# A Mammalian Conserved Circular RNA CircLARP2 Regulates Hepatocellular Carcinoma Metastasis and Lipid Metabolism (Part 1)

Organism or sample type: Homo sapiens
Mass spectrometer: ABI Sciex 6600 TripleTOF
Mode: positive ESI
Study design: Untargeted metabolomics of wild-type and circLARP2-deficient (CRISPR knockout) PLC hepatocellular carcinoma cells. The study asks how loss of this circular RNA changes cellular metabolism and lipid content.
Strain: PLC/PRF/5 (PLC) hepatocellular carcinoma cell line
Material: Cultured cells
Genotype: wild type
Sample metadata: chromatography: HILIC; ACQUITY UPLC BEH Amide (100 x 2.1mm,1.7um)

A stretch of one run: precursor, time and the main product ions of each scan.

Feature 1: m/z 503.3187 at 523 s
58.067:4 100.076:9 104.107:9 129.099:4 169.098:7 169.105:2 184.066:2 206.056:2 214.146:2 228.167:4 354.077:9 375.220:11 375.255:4 503.321:100

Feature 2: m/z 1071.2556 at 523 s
1067.849:97 1068.010:81 1068.056:23 1068.120:100 1068.216:58 1068.382:32

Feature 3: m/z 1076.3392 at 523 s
175.122:2 184.062:2 184.076:2 1027.502:2 1031.926:2 1062.657:2 1071.227:6 1071.333:23 1071.365:6 1071.471:35 1071.586:8 1071.719:4 1074.214:4 1076.343:100

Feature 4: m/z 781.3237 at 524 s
70.063:34 72.082:34 86.096:26 102.055:61 104.051:26 129.101:51 215.132:26 229.114:26 260.109:66 373.176:26 729.062:34 729.168:34 729.294:26 781.330:100

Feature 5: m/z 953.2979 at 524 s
781.322:2 781.707:2 934.378:2 944.551:2 949.841:2 949.884:2 949.984:3 950.066:2 950.100:4 950.165:2 950.196:2 950.230:2 950.287:2 953.287:100

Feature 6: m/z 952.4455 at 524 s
851.674:29 903.513:22 949.213:22 949.295:29 949.330:22 949.442:100 949.494:22 949.550:83 949.607:22 949.654:59 949.763:49 949.854:29 950.529:22 950.720:29

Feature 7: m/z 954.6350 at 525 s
184.082:2 903.018:2 951.413:2 951.630:2 951.756:3 951.851:3 951.986:3 952.029:2 952.411:5 952.519:12 952.640:3 952.736:3 952.762:3 954.637:100

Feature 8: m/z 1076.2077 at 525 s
954.628:50 954.736:50 954.845:50 954.867:50 954.962:100 955.071:100 955.088:50 955.188:50 962.110:25 1072.842:25 1073.178:50 1073.311:25

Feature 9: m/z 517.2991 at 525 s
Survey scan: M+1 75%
70.068:100 104.101:50 129.105:100 136.066:100 184.066:50 185.076:50 186.124:50 206.056:100 300.173:50 320.990:50 385.235:50 389.228:100 482.263:100 500.268:100

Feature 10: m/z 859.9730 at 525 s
72.081:6 104.053:4 260.105:4 603.025:3 679.406:3 820.056:3 820.201:3 820.555:3 857.080:4 857.191:3 857.981:4 858.076:3 858.175:3 859.983:100

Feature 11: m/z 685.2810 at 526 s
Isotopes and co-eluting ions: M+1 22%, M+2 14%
70.063:6 72.083:3 86.091:3 120.078:6 184.078:6 263.135:9 341.019:3 356.076:3 430.080:6 598.241:6 607.287:9 607.315:12 641.299:27 685.283:100

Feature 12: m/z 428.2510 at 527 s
70.063:8 84.078:15 86.099:6 129.102:7 136.059:100 184.068:6 244.037:31 245.039:46 348.077:9 351.035:15 357.213:7 368.031:5 369.024:7 369.043:16

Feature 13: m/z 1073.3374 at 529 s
72.078:1 175.113:1 184.068:1 858.570:1 858.656:1 858.755:3 858.788:4 858.854:1 858.957:1 859.068:4 859.258:1 1069.834:3 1070.068:1 1073.335:100

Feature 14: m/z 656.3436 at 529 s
70.065:8 72.076:5 175.122:19 175.133:5 245.125:8 558.219:5 569.269:5 569.302:8 633.809:5 638.349:5 638.828:5 638.846:5 647.341:100 647.835:16

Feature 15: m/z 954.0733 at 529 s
70.068:1 184.072:2 184.078:1 854.260:1 854.646:1 854.683:1 917.927:1 950.980:2 951.136:1 951.171:1 951.244:1 951.309:1 951.517:1 954.076:100

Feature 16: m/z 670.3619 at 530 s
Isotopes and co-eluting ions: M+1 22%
70.067:3 175.111:3 175.122:4 576.808:3 583.306:11 583.360:3 583.819:3 638.836:4 639.333:4 647.825:7 647.868:4 661.361:100 661.852:28 670.361:46

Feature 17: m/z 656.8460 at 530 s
70.067:7 86.095:4 175.118:11 578.815:7 625.302:7 626.325:7 638.822:7 638.843:15 647.335:70 647.360:18 647.857:100 648.383:11 654.815:7 656.844:78

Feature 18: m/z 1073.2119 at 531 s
184.074:2 367.137:1 657.046:1 1068.071:1 1069.725:1 1069.840:4 1069.959:1 1070.001:1 1070.079:1 1070.235:1 1073.216:100

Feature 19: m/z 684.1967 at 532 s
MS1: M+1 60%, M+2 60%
129.107:40 184.078:100 201.094:20 206.052:20 207.038:20 221.080:40 221.090:20 267.001:20 341.029:40 355.059:80 355.077:60 429.098:100 675.375:40 684.197:60

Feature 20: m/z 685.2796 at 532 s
70.062:2 86.096:2 184.078:2 186.095:2 263.150:24 302.124:2 430.082:4 564.251:3 598.248:4 598.289:3 607.290:17 641.302:21 641.355:3 685.290:100

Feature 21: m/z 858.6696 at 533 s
72.078:7 84.051:5 260.101:5 260.116:5 373.195:5 602.352:5 602.659:5 818.934:7 819.075:9 819.200:7 819.437:7 857.068:7 857.150:7 858.677:100

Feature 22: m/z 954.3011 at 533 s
184.078:67 835.448:67 854.897:67 858.566:67 858.669:100 858.871:67 858.974:67 859.069:67 950.998:67 951.098:67 951.310:67 951.332:100 951.449:67 951.492:67

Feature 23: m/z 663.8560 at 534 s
70.063:11 72.080:9 86.092:11 86.100:11 101.069:9 136.061:43 232.087:44 428.034:100 524.054:73 542.053:32 654.347:37 654.854:80 655.336:11 663.849:65

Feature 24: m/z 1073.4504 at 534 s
86.093:1 184.070:3 184.084:2 917.552:1 952.558:1 957.122:1 957.935:1 988.600:1 1024.626:1 1055.391:1 1055.446:1 1055.661:1 1070.105:2 1073.454:100

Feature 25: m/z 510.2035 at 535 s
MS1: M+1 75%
70.062:25 72.074:14 74.059:14 84.079:14 104.055:25 104.110:25 105.105:25 127.084:25 206.050:25 221.070:25 263.144:100 390.107:25 466.222:39 484.265:25

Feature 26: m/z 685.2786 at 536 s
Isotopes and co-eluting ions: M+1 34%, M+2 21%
70.062:1 70.069:1 184.070:1 221.130:1 246.127:1 263.144:24 302.129:1 429.090:1 564.252:1 598.235:4 607.298:16 641.286:22 668.267:1 685.284:100

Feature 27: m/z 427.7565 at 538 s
72.081:4 86.097:9 97.026:5 136.061:100 184.074:4 244.035:30 245.041:32 348.061:13 350.027:6 351.019:7 356.198:3 368.038:3 369.023:7 410.090:7

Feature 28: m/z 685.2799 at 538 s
70.066:1 176.090:1 184.074:1 206.052:1 263.153:25 429.092:1 430.106:2 564.267:2 598.248:4 607.294:18 641.299:25 643.275:1 683.117:1 685.279:100

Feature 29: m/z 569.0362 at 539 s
70.063:100 84.084:39 104.047:78 104.101:39 184.080:61 201.100:39 206.052:39 206.062:39 308.908:39 385.983:100 386.005:39 389.134:39 399.994:39 453.099:39

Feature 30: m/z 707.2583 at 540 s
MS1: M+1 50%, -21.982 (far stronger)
70.065:50 86.091:50 129.104:50 184.072:50 206.062:100 263.148:50 285.121:79 285.135:79 551.024:50 609.013:50 629.253:50 629.292:79 673.252:50 673.299:50
